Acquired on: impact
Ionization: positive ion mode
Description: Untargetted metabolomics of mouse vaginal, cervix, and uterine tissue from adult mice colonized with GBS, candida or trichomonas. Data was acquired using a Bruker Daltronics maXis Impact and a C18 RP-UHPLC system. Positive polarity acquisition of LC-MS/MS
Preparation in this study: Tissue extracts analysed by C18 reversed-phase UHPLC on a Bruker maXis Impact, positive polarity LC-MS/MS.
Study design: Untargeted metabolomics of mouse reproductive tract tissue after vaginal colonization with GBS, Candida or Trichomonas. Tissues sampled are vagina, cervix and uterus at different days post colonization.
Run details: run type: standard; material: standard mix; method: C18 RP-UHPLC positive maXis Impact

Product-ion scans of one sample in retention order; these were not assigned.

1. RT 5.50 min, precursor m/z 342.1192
212.107/0.08
268.099/1.00
269.101/0.18
286.110/0.09
298.078/0.08
314.089/0.21
316.087/0.18
328.104/0.15
334.098/0.37
342.119/0.20

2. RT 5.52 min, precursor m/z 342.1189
212.108/0.10
268.098/1.00
269.101/0.20
286.110/0.09
314.087/0.19
316.087/0.19
328.104/0.27
334.099/0.30
335.103/0.08
342.116/0.16

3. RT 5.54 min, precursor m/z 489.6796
268.098/0.29
314.088/0.24
319.100/0.12
328.104/0.49
333.115/0.32
334.100/0.08
342.119/1.00
343.122/0.11
388.108/0.08
489.680/0.08

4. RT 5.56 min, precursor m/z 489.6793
268.098/0.35
314.088/0.28
319.099/0.12
328.104/0.53
333.115/0.32
334.099/0.09
342.119/1.00
343.122/0.11
388.108/0.10
489.680/0.07

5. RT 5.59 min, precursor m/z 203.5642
121.020/0.17
170.965/0.09
182.102/0.10
184.112/1.00
185.118/0.16
193.948/0.09

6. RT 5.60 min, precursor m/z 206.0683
84.960/0.65
103.008/0.20
139.029/0.15
156.976/0.11
158.989/0.14
174.987/1.00
184.113/0.92
184.972/0.34
185.118/0.15
191.939/0.11

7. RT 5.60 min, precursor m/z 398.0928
298.083/0.13
316.085/0.58
334.097/1.00
335.103/0.25
336.122/0.53
337.121/0.11
346.097/0.18
379.314/0.16
388.071/0.18
398.091/0.25

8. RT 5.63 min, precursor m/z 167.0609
84.960/1.00
102.972/0.23
120.981/0.07
133.980/0.04
138.994/0.05
142.987/0.10

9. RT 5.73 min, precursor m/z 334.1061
269.923/0.26
276.908/0.20
290.899/0.38
292.903/0.16
294.916/0.49
299.904/0.18
300.903/0.16
308.909/0.58
312.932/0.41
334.107/1.00

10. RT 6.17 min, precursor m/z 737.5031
737.503/1.00

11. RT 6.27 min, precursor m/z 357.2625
262.920/0.19
263.919/0.08
269.922/0.16
270.916/0.06
306.904/0.07
308.911/0.05
309.893/0.05
357.262/1.00

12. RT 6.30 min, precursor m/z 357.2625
230.938/0.04
248.941/0.04
262.920/0.09
271.922/0.04
299.907/0.11
308.905/0.06
357.263/1.00

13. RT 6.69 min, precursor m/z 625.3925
477.991/0.04
540.006/0.11
558.016/0.04
622.029/1.00
623.032/0.26
625.393/0.08

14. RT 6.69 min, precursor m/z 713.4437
664.685/0.05
713.442/1.00

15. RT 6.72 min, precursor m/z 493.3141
240.920/0.02
359.866/0.03
398.848/0.02
446.855/0.04
493.314/1.00

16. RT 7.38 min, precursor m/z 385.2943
250.939/0.10
328.879/0.06
332.893/0.11
385.294/1.00

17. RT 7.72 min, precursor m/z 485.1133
302.906/0.14
342.883/0.22
412.839/0.19
485.114/1.00

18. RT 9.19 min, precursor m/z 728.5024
390.857/0.08
480.820/0.06
500.802/0.08
550.777/0.07
590.773/0.05
618.757/0.08
728.500/1.00

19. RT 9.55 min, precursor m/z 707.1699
226.952/0.07
390.851/0.07
430.854/0.07
548.769/0.05
548.811/0.05
707.169/1.00

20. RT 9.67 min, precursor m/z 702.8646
90.979/0.08
158.965/0.20
226.954/1.00
294.936/0.03
362.925/0.15

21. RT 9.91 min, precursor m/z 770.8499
90.978/0.06
158.966/0.16
226.953/1.00
228.954/0.05
294.939/0.07
362.928/0.16
430.915/0.12
520.780/0.04
608.740/0.04
768.331/0.05

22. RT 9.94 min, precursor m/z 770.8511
90.978/0.04
158.967/0.16
226.953/1.00
227.956/0.04
294.941/0.13
362.929/0.21
430.917/0.12

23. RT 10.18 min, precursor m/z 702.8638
158.966/0.19
226.952/1.00
227.956/0.06
294.940/0.06
362.928/0.13
430.913/0.06

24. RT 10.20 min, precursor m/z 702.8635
90.977/0.10
158.965/0.21
226.953/1.00
228.957/0.03
294.941/0.06
362.927/0.13
430.913/0.05

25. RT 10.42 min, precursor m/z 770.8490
90.977/0.08
158.964/0.18
226.952/1.00
227.956/0.04
265.966/0.04
294.941/0.05
362.928/0.25
430.914/0.11

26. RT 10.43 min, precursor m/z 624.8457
216.921/0.05
226.953/0.08
477.987/0.03
540.006/0.10
558.018/0.04
622.029/1.00
623.034/0.17

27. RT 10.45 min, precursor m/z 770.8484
90.978/0.06
158.966/0.20
226.953/1.00
227.957/0.06
265.963/0.05
294.939/0.07
362.928/0.28
430.916/0.16
767.922/0.04
768.126/0.04

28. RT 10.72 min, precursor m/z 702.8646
90.978/0.08
158.965/0.27
226.953/1.00
294.940/0.05
362.928/0.11
430.913/0.07

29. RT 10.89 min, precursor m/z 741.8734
129.989/0.13
158.966/0.31
197.979/0.11
216.921/0.06
226.954/1.00
265.965/0.83
294.939/0.06
352.837/0.13
401.938/0.18
469.920/0.12

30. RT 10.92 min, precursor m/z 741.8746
129.988/0.22
158.965/0.20
226.954/1.00
265.963/0.94
294.943/0.08
333.954/0.12
362.928/0.15
401.941/0.19
420.825/0.08
469.925/0.11

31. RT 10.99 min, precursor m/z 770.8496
90.978/0.03
158.965/0.17
226.953/1.00
227.954/0.03
265.965/0.04
294.941/0.06
362.926/0.27
430.915/0.14

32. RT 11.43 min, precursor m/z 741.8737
90.978/0.11
129.990/0.23
158.965/0.31
197.975/0.09
226.952/1.00
265.963/0.90
362.926/0.12
401.940/0.11
430.912/0.07
469.925/0.11

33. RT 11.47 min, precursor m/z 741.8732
90.978/0.10
129.988/0.25
158.964/0.17
197.977/0.08
226.952/0.89
227.958/0.07
265.964/1.00
268.962/0.07
333.949/0.11
401.942/0.19

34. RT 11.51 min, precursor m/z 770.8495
90.978/0.04
158.965/0.15
226.952/1.00
227.957/0.03
265.965/0.05
294.940/0.08
362.928/0.27
430.914/0.17
498.903/0.04

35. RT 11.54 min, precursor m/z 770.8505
90.978/0.06
158.965/0.18
226.952/1.00
227.956/0.05
265.965/0.04
294.939/0.08
362.927/0.24
430.914/0.13

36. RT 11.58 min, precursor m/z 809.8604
129.990/0.11
158.965/0.17
197.977/0.07
226.952/1.00
265.964/0.89
294.940/0.10
362.928/0.18
401.936/0.22
430.912/0.09
469.921/0.14

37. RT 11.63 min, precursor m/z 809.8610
129.988/0.15
158.966/0.20
226.953/1.00
265.963/0.99
268.967/0.07
362.930/0.10
401.936/0.22
430.916/0.16
469.925/0.14
537.912/0.07

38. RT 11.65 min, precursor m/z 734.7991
90.977/0.05
129.986/0.04
158.967/0.21
226.952/1.00
227.956/0.07
243.943/0.05
265.963/0.09
294.943/0.05
362.927/0.15
430.910/0.11

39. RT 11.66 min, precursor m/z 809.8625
90.976/0.16
129.989/0.16
158.965/0.23
197.977/0.09
226.952/1.00
265.962/0.84
362.927/0.21
401.936/0.31
430.913/0.14
469.926/0.11

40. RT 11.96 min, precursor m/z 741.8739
129.990/0.16
158.966/0.17
197.978/0.10
226.952/0.82
265.963/1.00
266.965/0.08
333.950/0.07
362.931/0.11
401.938/0.13
469.925/0.10

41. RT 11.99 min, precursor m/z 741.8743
90.977/0.07
129.988/0.26
158.963/0.26
197.977/0.12
226.953/0.85
265.962/1.00
266.969/0.08
362.927/0.10
401.939/0.17
469.927/0.11

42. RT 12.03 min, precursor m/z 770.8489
90.978/0.05
158.965/0.16
226.952/1.00
227.956/0.04
294.940/0.08
362.927/0.24
430.915/0.17

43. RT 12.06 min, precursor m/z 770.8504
90.978/0.04
158.965/0.15
226.953/1.00
227.954/0.04
265.963/0.03
294.939/0.06
362.926/0.21
430.914/0.11

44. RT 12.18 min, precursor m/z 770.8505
90.978/0.04
158.966/0.16
226.952/1.00
227.956/0.04
294.940/0.08
362.928/0.28
430.914/0.19

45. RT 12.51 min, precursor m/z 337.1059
276.910/0.42
290.901/0.11
294.920/1.00
295.919/0.17
296.917/0.17
308.908/0.14
312.930/1.00
313.927/0.19
314.928/0.17
337.101/0.15
